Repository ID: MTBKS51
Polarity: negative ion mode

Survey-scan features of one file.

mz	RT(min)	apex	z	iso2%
464.100	5.86	4.4e1	-	-
519.316	5.94	5.3e1	-	-
575.022	5.99	2.5e2	-	-
953.231	5.99	9.8e1	1	44
591.017	5.99	5.5e1	-	-
1007.133	5.99	4.4e1	1	-
476.082	6.00	4.5e3	-	-
477.100	6.00	1.7e3	-	-
478.101	6.00	1.6e3	-	-
480.106	6.00	1.4e2	-	-
547.038	6.00	6.0e1	-	-
975.203	6.00	4.2e1	-	-
479.111	6.00	2.8e2	-	-
529.022	6.00	5.6e1	-	-
977.202	6.00	4.2e1	-	-
492.098	6.01	1.4e3	1	19
576.035	6.01	7.9e1	-	-
529.015	6.04	5.1e1	-	-
577.036	6.05	4.9e1	-	-
591.167	6.07	7.7e1	1	-
519.315	6.14	4.2e1	-	-
591.174	6.20	6.5e1	-	-
821.327	6.21	5.3e1	-	-
519.314	6.32	6.4e1	-	-
640.102	6.35	5.4e1	-	-
641.106	6.37	4.8e1	-	-
623.197	6.50	8.8e1	1	-
116.928	6.74	8.1e1	-	-
137.008	6.76	4.5e1	-	-
116.927	6.98	8.3e1	-	-
367.158	7.47	9.6e1	-	-
367.159	7.53	7.6e1	-	-
530.088	8.96	1.7e2	1	-
236.106	9.10	4.8e1	-	-
368.978	9.45	4.3e1	-	-
115.921	9.99	5.0e1	-	-
115.921	10.21	5.4e1	-	-
137.008	10.46	4.3e1	-	-
115.920	10.60	5.4e1	-	-
125.876	10.86	4.2e1	1	-
265.148	11.40	6.3e1	-	-
265.151	11.58	5.8e1	-	-
265.150	11.66	6.0e1	-	-
265.150	11.74	5.3e1	-	-
265.146	11.86	4.6e1	-	-
311.166	12.52	5.3e1	-	-
311.170	12.58	6.3e1	-	-
311.168	12.71	6.7e1	-	-
485.276	12.98	5.2e1	-	-
100.932	13.12	4.5e1	-	-
485.278	13.30	6.2e1	-	-
485.286	13.43	5.6e1	-	-
485.282	13.52	5.7e1	-	-
134.894	13.69	4.6e1	1	-
485.277	13.86	4.2e1	-	-
134.893	14.05	5.0e1	-	-
117.927	14.18	4.3e1	-	-
325.181	14.25	4.2e1	-	-
325.185	14.54	5.2e1	-	-
405.265	14.78	5.7e1	-	-
325.188	14.79	4.6e1	-	-
134.895	14.91	7.9e1	-	-
325.186	14.98	4.9e1	-	-
325.180	14.98	4.6e1	-	-
125.928	15.04	4.6e1	-	-
134.894	15.15	8.9e1	-	-
144.923	15.17	5.1e1	-	-
395.259	15.23	5.4e1	-	-
200.856	15.25	7.4e1	-	-
293.181	15.26	4.6e1	-	-
134.895	15.29	9.1e1	-	-
200.859	15.33	7.3e1	-	-
144.922	15.34	5.0e1	-	-
117.927	15.36	8.1e1	-	-
457.315	15.37	4.5e1	-	-
117.926	15.45	8.5e1	-	-
144.922	15.48	4.9e1	-	-
134.895	15.53	8.8e1	-	-
125.928	15.56	4.3e1	-	-
216.854	15.59	5.0e1	-	-
116.924	15.62	3.9e2	-	-
200.855	15.62	8.4e1	-	-
216.852	15.65	5.6e1	-	-
959.600	15.76	5.0e1	-	-
144.923	15.76	4.9e1	-	-
325.182	15.80	4.4e1	-	-
355.161	15.83	5.8e1	-	-
405.268	15.86	1.3e2	-	-
959.602	15.86	6.5e1	-	-
959.585	15.86	6.2e1	-	-
125.930	15.92	4.4e1	-	-
199.852	15.96	9.8e1	-	-
467.314	15.97	1.3e2	-	-
113.927	16.00	5.0e1	-	-
200.857	16.06	1.2e2	-	-
134.895	16.13	9.3e1	-	-
101.932	16.13	4.8e1	-	-
405.268	16.17	1.2e2	-	-
199.850	16.21	8.1e1	-	-
112.984	16.24	7.9e1	-	-
685.503	16.24	4.5e1	-	-
573.441	16.26	7.9e1	-	-
683.503	16.29	2.5e2	1	-
741.426	16.31	5.0e1	-	-
685.510	16.32	5.0e1	-	-
572.431	16.37	3.1e2	-	-
573.436	16.40	1.3e2	1	-
199.852	16.42	8.5e1	-	-
495.312	16.45	1.9e2	1	-
200.858	16.46	1.2e2	-	-
901.672	16.49	4.2e1	-	-
405.269	16.52	1.1e2	1	-
523.340	16.53	6.6e1	-	-
113.927	16.56	4.6e1	-	-
683.509	16.57	5.1e1	-	-
451.318	16.58	9.3e2	1	-
467.346	16.62	7.6e1	-	-
572.427	16.64	4.6e1	-	-
117.925	16.69	5.7e1	-	-
144.922	16.73	4.9e1	-	-
806.623	16.78	4.9e1	-	-
144.921	16.82	4.3e1	-	-
697.518	16.84	5.3e1	-	-
117.924	16.84	4.9e1	-	-
437.342	16.91	4.7e2	1	-
805.623	16.92	8.1e1	1	-
234.822	16.95	4.4e1	-	-
218.824	17.03	5.2e1	-	-
496.358	17.03	4.9e1	-	-
112.985	17.04	1.3e2	-	-
495.342	17.04	1.0e2	-	-
465.332	17.06	1.5e3	1	8
234.818	17.06	5.8e1	-	-
452.406	17.06	5.1e1	1	-
479.316	17.08	2.3e2	-	-
697.519	17.08	6.5e1	1	-
699.507	17.08	5.2e1	1	-
806.615	17.10	4.8e1	-	-
199.851	17.12	1.1e2	-	-
234.821	17.14	8.1e1	-	-
481.332	17.15	3.7e2	1	-
805.618	17.17	8.9e1	-	-
200.857	17.18	1.2e2	-	-
218.826	17.18	4.9e1	-	-
451.352	17.19	6.2e2	1	-
100.931	17.20	2.4e2	-	-
234.818	17.20	6.4e1	-	-
199.852	17.22	8.4e1	-	-
806.632	17.22	6.4e1	-	-
669.523	17.24	2.4e2	1	-
144.924	17.24	5.3e1	-	-
479.353	17.26	1.2e2	1	-
452.353	17.28	4.3e1	-	-
451.344	17.29	1.1e2	-	-
234.819	17.34	5.6e1	-	-
101.932	17.35	5.6e1	-	-
698.521	17.38	4.3e1	-	-
134.893	17.39	2.7e2	-	-
699.497	17.40	4.8e1	-	-
467.325	17.44	6.1e1	-	-
467.315	17.45	6.6e1	1	-
667.514	17.45	5.2e1	1	-
218.828	17.47	4.6e1	-	-
144.925	17.48	4.9e1	-	-
135.896	17.49	4.5e1	-	-
481.337	17.54	4.4e1	-	-
136.892	17.55	1.2e2	-	-
805.624	17.56	7.1e1	-	-
117.925	17.56	5.5e1	-	-
117.921	17.57	4.5e1	-	-
669.496	17.59	1.6e2	1	-
123.903	17.61	8.3e1	-	-
125.903	17.61	6.7e1	-	-
114.936	17.61	7.4e1	-	-
223.798	17.61	6.0e1	-	-
132.871	17.62	5.6e1	-	-
405.268	17.63	1.9e2	1	-
529.424	17.63	4.8e1	-	-
451.334	17.66	4.9e1	-	-
697.483	17.71	3.0e2	1	20
806.622	17.72	5.8e1	-	-
805.618	17.75	8.7e1	-	-
101.934	17.75	4.4e1	-	-
199.850	17.76	6.0e1	-	-
123.902	17.78	4.1e1	-	-
184.861	17.82	1.5e2	-	-
541.693	17.82	1.4e2	-	-
791.567	17.82	7.3e1	-	-
180.862	17.83	6.4e2	-	-
178.864	17.83	5.4e2	-	-
182.860	17.83	4.5e2	-	-
326.764	17.83	2.3e2	-	-
140.869	17.83	1.5e2	-	-
693.601	17.83	1.1e2	-	-
172.831	17.83	5.1e2	-	-
168.837	17.83	4.3e2	-	-
174.830	17.83	2.6e2	-	-
170.834	17.84	3.3e2	-	-
102.948	17.84	9.7e1	-	-
146.938	17.84	9.2e1	-	-
103.920	17.84	4.5e1	-	-
115.921	17.85	8.6e1	-	-
207.839	17.85	6.1e1	-	-
206.829	17.86	6.8e1	-	-
116.927	17.87	1.9e2	-	-
314.742	17.87	6.0e1	-	-
201.803	17.88	2.8e2	-	-
193.817	17.88	1.5e2	-	-
158.847	17.88	1.2e2	-	-
163.847	17.88	5.2e1	-	-
196.814	17.88	4.9e1	-	-
162.835	17.88	7.0e2	-	-
199.802	17.88	6.0e2	-	-
198.812	17.89	5.1e1	-	-
143.870	17.89	4.7e1	-	-
125.874	17.90	1.7e2	-	-
141.868	17.90	7.7e1	-	-
207.834	17.90	5.4e1	-	-
179.845	17.90	4.2e1	-	-
127.871	17.91	1.2e2	-	-
126.882	17.91	9.3e1	-	-
128.880	17.91	7.6e1	-	-
218.869	17.94	5.6e1	-	-
263.868	17.96	9.6e1	-	-
180.900	17.96	6.9e1	-	-
173.871	17.97	1.0e2	-	-
180.896	17.97	7.3e1	-	-
297.830	17.97	6.0e1	-	-
615.699	17.98	5.3e1	-	-
218.872	17.99	7.3e1	-	-
174.876	17.99	5.4e1	-	-
145.932	17.99	5.1e1	-	-
453.781	17.99	6.4e1	-	-
174.880	17.99	4.7e1	-	-
190.929	18.00	1.5e2	-	-
102.949	18.00	1.4e2	-	-
570.707	18.00	8.8e1	-	-
352.855	18.00	6.0e1	-	-
217.862	18.01	8.4e1	-	-
146.938	18.03	1.2e2	-	-
262.859	18.03	9.2e1	-	-
263.865	18.04	1.2e2	-	-
307.857	18.04	1.0e2	-	-
218.868	18.04	6.1e1	-	-
263.869	18.05	1.1e2	-	-
541.707	18.05	5.0e1	-	-
525.724	18.05	4.6e1	-	-
424.785	18.06	4.4e1	-	-
469.774	18.08	4.9e1	-	-
334.792	18.10	4.6e1	-	-
570.715	18.11	5.4e1	-	-
217.864	18.16	5.6e1	-	-
262.860	18.20	4.3e1	-	-
190.928	18.21	6.8e1	-	-
190.926	18.32	5.7e1	-	-
190.930	18.41	4.6e1	-	-
137.009	18.62	5.0e1	-	-
137.008	18.92	4.9e1	-	-
137.010	19.01	5.1e1	-	-
137.009	19.18	5.1e1	-	-
